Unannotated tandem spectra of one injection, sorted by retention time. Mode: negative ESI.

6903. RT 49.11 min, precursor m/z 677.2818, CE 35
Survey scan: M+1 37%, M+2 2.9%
vs, > 50 %: 617.335, 645.356
s, 15–50 %: 375.226, 585.394, 659.336
m, 4–15 %: 520.221, 541.356, 627.246

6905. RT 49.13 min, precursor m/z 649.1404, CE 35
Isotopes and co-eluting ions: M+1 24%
vs, > 50 %: 589.337, 605.358, 607.356
s, 15–50 %: 299.097, 473.326, 588.295, 606.079, 631.559
m, 4–15 %: 284.186, 315.241, 351.003, 361.223, 423.266, 433.237, 497.210, 504.202, 516.733, 517.379, 547.350, 586.876, 628.815, 634.098

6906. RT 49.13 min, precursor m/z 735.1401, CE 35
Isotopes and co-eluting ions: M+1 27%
vs, > 50 %: 647.167
s, 15–50 %: 690.245
m, 4–15 %: 563.342, 648.209, 649.210, 689.527, 691.216

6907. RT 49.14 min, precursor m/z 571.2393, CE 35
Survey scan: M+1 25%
vs, > 50 %: 395.298, 396.388
s, 15–50 %: 233.179, 553.325, 554.405
m, 4–15 %: 234.238, 377.355, 378.249, 511.328, 512.371

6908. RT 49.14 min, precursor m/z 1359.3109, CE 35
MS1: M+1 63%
vs, > 50 %: 1152.214, 1316.279
s, 15–50 %: 1022.018, 1083.724

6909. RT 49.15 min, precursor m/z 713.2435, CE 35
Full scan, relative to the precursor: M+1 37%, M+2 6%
vs, > 50 %: 337.148
s, 15–50 %: 533.267
m, 4–15 %: 566.328

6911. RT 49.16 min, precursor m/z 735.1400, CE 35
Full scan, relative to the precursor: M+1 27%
vs, > 50 %: 647.191
m, 4–15 %: 690.255, 691.161

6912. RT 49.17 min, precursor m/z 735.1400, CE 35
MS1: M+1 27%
vs, > 50 %: 648.197
m, 4–15 %: 647.332, 692.299

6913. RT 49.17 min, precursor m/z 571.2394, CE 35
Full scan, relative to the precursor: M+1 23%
vs, > 50 %: 395.270, 396.368
s, 15–50 %: 233.149, 377.249, 553.261, 554.335
m, 4–15 %: 234.209, 378.253, 491.368, 492.373, 511.322, 512.429

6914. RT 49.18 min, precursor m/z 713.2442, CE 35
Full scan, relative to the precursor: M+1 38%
vs, > 50 %: 337.179, 533.227

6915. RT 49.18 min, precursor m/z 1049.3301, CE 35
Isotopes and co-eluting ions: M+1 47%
vs, > 50 %: 505.329, 740.512, 741.342, 742.217, 875.371, 1033.228
s, 15–50 %: 308.146, 309.109, 563.382, 723.052, 874.386, 920.286, 932.565, 989.318, 1007.501
m, 4–15 %: 715.411, 777.387, 889.627, 894.462, 904.116, 997.576, 1015.557

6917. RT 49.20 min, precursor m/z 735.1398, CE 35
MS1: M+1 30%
vs, > 50 %: 647.188
m, 4–15 %: 690.976

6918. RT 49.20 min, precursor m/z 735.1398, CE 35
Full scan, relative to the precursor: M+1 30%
vs, > 50 %: 648.329
s, 15–50 %: 647.398

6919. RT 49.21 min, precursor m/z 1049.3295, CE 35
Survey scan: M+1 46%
vs, > 50 %: 308.057, 742.147, 875.219, 1033.351
s, 15–50 %: 309.142, 505.339, 545.249, 724.388, 740.596, 876.827, 885.636, 921.263, 922.230, 973.456, 1015.362
m, 4–15 %: 563.302, 741.388, 777.152, 839.196, 857.058, 873.641, 904.556

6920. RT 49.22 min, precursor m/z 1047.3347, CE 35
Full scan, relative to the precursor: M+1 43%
vs, > 50 %: 688.504, 1003.229
s, 15–50 %: 775.598, 829.769, 900.357

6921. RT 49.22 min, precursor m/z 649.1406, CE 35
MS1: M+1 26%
vs, > 50 %: 590.393, 608.365
s, 15–50 %: 589.137, 607.407
m, 4–15 %: 517.556, 587.767

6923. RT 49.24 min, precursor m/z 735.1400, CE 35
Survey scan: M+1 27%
vs, > 50 %: 647.219
m, 4–15 %: 648.147, 690.993

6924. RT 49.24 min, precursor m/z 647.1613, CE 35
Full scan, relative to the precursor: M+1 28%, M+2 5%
vs, > 50 %: 587.259, 605.228

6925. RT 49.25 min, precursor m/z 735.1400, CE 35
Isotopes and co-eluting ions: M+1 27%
vs, > 50 %: 649.320
m, 4–15 %: 647.094, 648.364, 693.131, 719.327

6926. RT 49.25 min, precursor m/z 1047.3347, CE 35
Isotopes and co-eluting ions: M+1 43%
vs, > 50 %: 563.579, 738.046, 871.429
s, 15–50 %: 511.286, 755.336

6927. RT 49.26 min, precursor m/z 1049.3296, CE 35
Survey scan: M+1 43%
vs, > 50 %: 741.126, 742.212, 1032.947
s, 15–50 %: 308.122, 309.270, 505.434, 563.256, 715.399, 874.513, 875.709
m, 4–15 %: 306.892, 567.351, 611.004, 726.156, 843.382, 847.668, 872.939, 876.467, 877.373, 921.495, 1007.318, 1014.567

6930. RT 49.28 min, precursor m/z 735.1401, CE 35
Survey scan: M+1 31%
vs, > 50 %: 649.308
m, 4–15 %: 647.123, 648.274, 693.443

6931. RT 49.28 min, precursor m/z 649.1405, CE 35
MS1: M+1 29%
vs, > 50 %: 590.261, 608.282
s, 15–50 %: 589.406, 607.371
m, 4–15 %: 587.331, 588.414, 606.180

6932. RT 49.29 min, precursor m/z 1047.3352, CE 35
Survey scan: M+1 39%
vs, > 50 %: 510.576, 551.306, 722.289, 738.029, 825.041, 841.433, 856.258
s, 15–50 %: 401.219, 658.330, 720.481, 740.327, 869.356, 871.546, 900.522, 1011.542
m, 4–15 %: 392.049

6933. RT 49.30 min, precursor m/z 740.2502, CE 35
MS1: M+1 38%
vs, > 50 %: 566.238, 622.353, 722.418
s, 15–50 %: 308.067
m, 4–15 %: 549.353, 652.327, 695.773, 704.344, 721.763

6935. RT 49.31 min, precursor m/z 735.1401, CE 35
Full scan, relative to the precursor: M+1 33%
vs, > 50 %: 649.229
m, 4–15 %: 647.369, 648.535, 693.365

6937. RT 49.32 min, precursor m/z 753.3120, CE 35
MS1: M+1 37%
vs, > 50 %: 705.255, 717.324, 735.252
s, 15–50 %: 611.340, 687.297
m, 4–15 %: 509.313, 539.282, 557.229, 563.299, 593.382, 657.395, 699.377

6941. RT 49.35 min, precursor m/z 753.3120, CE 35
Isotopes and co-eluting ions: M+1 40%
vs, > 50 %: 717.382, 735.253
s, 15–50 %: 611.225, 687.308, 705.256
m, 4–15 %: 539.334, 557.247, 657.400, 699.520

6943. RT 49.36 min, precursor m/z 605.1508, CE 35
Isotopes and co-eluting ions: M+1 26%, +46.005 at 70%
vs, > 50 %: 269.155, 545.206, 563.234
s, 15–50 %: 473.298

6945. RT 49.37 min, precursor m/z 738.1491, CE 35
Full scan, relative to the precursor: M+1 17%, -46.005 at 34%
vs, > 50 %: 650.373
s, 15–50 %: 694.493
m, 4–15 %: 561.339, 565.450, 648.150, 649.592, 652.503, 675.603, 693.458, 707.667

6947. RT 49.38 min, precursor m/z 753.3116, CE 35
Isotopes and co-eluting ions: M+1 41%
vs, > 50 %: 717.401, 735.269
s, 15–50 %: 611.344, 687.316, 705.294
m, 4–15 %: 539.315, 557.176, 657.397, 699.438

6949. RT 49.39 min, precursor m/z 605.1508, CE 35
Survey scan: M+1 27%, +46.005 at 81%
vs, > 50 %: 269.069, 545.222, 563.306
s, 15–50 %: 473.286
m, 4–15 %: 311.091

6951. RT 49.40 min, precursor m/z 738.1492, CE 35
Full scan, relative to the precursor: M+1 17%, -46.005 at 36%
vs, > 50 %: 650.147
s, 15–50 %: 648.080, 649.285, 693.830, 720.214
m, 4–15 %: 545.284, 561.513, 619.951, 684.220, 689.835, 694.562, 719.359

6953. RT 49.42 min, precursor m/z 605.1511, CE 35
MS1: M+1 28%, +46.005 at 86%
vs, > 50 %: 545.226, 563.218
s, 15–50 %: 269.058, 473.241

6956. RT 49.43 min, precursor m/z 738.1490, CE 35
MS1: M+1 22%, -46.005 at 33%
vs, > 50 %: 650.128
m, 4–15 %: 490.457, 575.445, 648.222, 651.609, 652.363, 693.397, 694.302, 710.364, 720.542

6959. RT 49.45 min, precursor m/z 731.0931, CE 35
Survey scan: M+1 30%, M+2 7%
vs, > 50 %: 687.171
s, 15–50 %: 645.180
m, 4–15 %: 417.171

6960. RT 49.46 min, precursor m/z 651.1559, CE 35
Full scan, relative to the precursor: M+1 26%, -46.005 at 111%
vs, > 50 %: 591.444, 609.404
s, 15–50 %: 295.135, 590.423, 607.333, 608.443, 633.375
m, 4–15 %: 269.236, 277.254, 285.209, 398.945, 419.291, 421.141, 423.335, 439.299, 441.042, 472.668, 474.175, 474.848, 505.100, 589.442, 632.214

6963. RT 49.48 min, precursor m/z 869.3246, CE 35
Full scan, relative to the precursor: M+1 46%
vs, > 50 %: 311.083, 509.406, 557.264
s, 15–50 %: 361.242, 415.287, 539.352, 707.232, 821.348, 851.467
m, 4–15 %: 347.309, 507.281, 521.397, 673.419, 850.690

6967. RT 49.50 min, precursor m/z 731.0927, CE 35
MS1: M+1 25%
vs, > 50 %: 687.190
s, 15–50 %: 645.199
m, 4–15 %: 417.132, 605.226

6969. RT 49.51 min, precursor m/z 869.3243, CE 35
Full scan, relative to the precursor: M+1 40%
vs, > 50 %: 311.114, 509.390, 557.290
s, 15–50 %: 361.270, 539.226, 707.326, 821.469, 851.427
m, 4–15 %: 415.388, 507.207, 521.305, 673.307, 727.427, 850.505

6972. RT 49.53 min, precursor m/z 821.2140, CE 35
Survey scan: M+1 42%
vs, > 50 %: 777.392
m, 4–15 %: 776.764

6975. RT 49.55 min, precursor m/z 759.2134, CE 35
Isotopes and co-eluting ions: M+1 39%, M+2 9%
vs, > 50 %: 545.294, 715.291
s, 15–50 %: 563.246, 741.261
m, 4–15 %: 269.046, 489.155, 673.178, 697.260, 729.221, 740.574

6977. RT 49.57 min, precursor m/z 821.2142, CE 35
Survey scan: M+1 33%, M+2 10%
vs, > 50 %: 777.262

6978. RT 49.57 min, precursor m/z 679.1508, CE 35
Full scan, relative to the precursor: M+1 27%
vs, > 50 %: 619.402, 635.253, 645.808, 646.540
s, 15–50 %: 320.729, 335.241, 337.302, 502.378, 503.339, 516.826, 605.375, 627.551, 628.475, 631.015, 637.464, 643.587, 647.391, 660.614, 661.787, 668.091
m, 4–15 %: 617.591, 633.245

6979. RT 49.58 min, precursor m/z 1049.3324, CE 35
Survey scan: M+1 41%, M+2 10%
vs, > 50 %: 873.397, 1031.304
s, 15–50 %: 722.361, 740.165, 1013.453
m, 4–15 %: 308.280, 600.222, 692.439, 704.301, 741.299, 744.569, 776.241, 872.346, 875.235, 884.409, 920.157, 951.595, 969.362, 973.246, 1001.530, 1005.652, 1012.722

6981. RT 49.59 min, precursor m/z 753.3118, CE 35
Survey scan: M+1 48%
vs, > 50 %: 706.291, 736.286
s, 15–50 %: 612.336, 688.363, 705.285, 718.318, 735.474
m, 4–15 %: 510.360, 540.266, 557.332, 558.375, 611.173, 658.500, 687.365, 700.266, 717.433

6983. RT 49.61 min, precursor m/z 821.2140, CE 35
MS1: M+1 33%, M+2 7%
vs, > 50 %: 777.267

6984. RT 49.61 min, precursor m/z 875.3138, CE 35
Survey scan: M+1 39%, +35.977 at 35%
vs, > 50 %: 308.095, 566.086, 746.413, 857.310
s, 15–50 %: 272.090, 601.232, 602.355, 831.385
m, 4–15 %: 254.189, 290.101, 306.216, 544.357, 567.049, 568.333, 600.322, 679.143, 728.135, 744.630, 745.628, 789.247, 830.367, 856.493

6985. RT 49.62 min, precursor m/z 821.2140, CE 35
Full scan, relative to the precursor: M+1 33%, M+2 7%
vs, > 50 %: 777.309
s, 15–50 %: 778.247

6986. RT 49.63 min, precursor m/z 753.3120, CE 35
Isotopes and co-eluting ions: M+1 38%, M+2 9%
vs, > 50 %: 706.385, 736.213
s, 15–50 %: 688.297, 718.411
m, 4–15 %: 510.403, 540.366, 558.242, 612.354, 658.492, 705.681, 717.763

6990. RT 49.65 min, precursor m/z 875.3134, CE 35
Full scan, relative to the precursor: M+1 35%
vs, > 50 %: 308.114, 566.277, 602.331, 746.346, 857.374
s, 15–50 %: 272.202, 745.615, 831.313, 856.391
m, 4–15 %: 254.021, 290.166, 293.158, 543.315, 544.299, 548.318, 565.407, 568.359, 601.280, 728.408, 789.388, 813.403, 830.361

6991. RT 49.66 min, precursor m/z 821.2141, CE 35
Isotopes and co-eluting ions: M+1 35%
vs, > 50 %: 777.292
m, 4–15 %: 778.270

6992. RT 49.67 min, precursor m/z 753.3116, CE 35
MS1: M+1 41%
vs, > 50 %: 705.281, 706.317, 735.274, 736.306
s, 15–50 %: 611.291, 687.383, 688.447, 717.315, 718.343
m, 4–15 %: 509.282, 510.384, 539.312, 540.360, 557.273, 558.285, 563.340, 612.288, 657.401, 658.409

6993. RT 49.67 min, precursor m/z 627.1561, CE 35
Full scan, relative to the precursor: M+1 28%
vs, > 50 %: 417.159
s, 15–50 %: 418.177, 583.375, 609.294
m, 4–15 %: 399.293

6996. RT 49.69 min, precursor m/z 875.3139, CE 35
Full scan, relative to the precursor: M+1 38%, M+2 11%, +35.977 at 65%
vs, > 50 %: 308.086, 566.282, 602.317, 746.309, 857.402
s, 15–50 %: 272.170, 544.378, 565.436, 856.498
m, 4–15 %: 254.129, 289.998, 529.331, 531.432, 532.440, 543.372, 545.284, 548.287, 601.250, 728.341, 745.069, 830.648, 831.278

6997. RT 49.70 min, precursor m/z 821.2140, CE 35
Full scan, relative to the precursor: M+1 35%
vs, > 50 %: 777.291
m, 4–15 %: 778.255

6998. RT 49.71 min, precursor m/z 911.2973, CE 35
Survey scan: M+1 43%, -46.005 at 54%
vs, > 50 %: 602.198, 653.503, 735.334, 749.235, 889.253, 892.606, 893.559
s, 15–50 %: 266.217, 529.308, 531.159, 595.201, 618.569, 647.335, 694.427, 725.569, 745.249, 777.305, 836.568, 851.446, 867.538, 881.507, 891.432

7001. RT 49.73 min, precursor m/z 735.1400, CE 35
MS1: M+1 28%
vs, > 50 %: 647.188
m, 4–15 %: 691.006

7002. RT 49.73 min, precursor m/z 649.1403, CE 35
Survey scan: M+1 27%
vs, > 50 %: 588.308, 589.239, 606.327, 607.328
s, 15–50 %: 605.221
m, 4–15 %: 587.131, 631.388

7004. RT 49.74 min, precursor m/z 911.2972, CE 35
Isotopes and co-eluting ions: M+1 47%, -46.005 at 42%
vs, > 50 %: 867.300, 893.395
s, 15–50 %: 339.207, 545.277, 558.488, 580.743, 583.511, 602.506, 653.310, 722.211, 733.279, 735.197, 749.405, 777.725, 851.365, 863.401, 866.493, 880.524, 891.858
m, 4–15 %: 417.139, 611.446, 824.378

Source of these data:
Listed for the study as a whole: Petroselinum crispum, blank sample
Acquired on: LTQ-FT (Thermo Fisher Scientific)
Run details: cultivar: Paramount; treatment: cultivation shelf grown, 34S labeled; organism: Petroselinum crispum
Data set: LC-MS analysis of parsley
Accession: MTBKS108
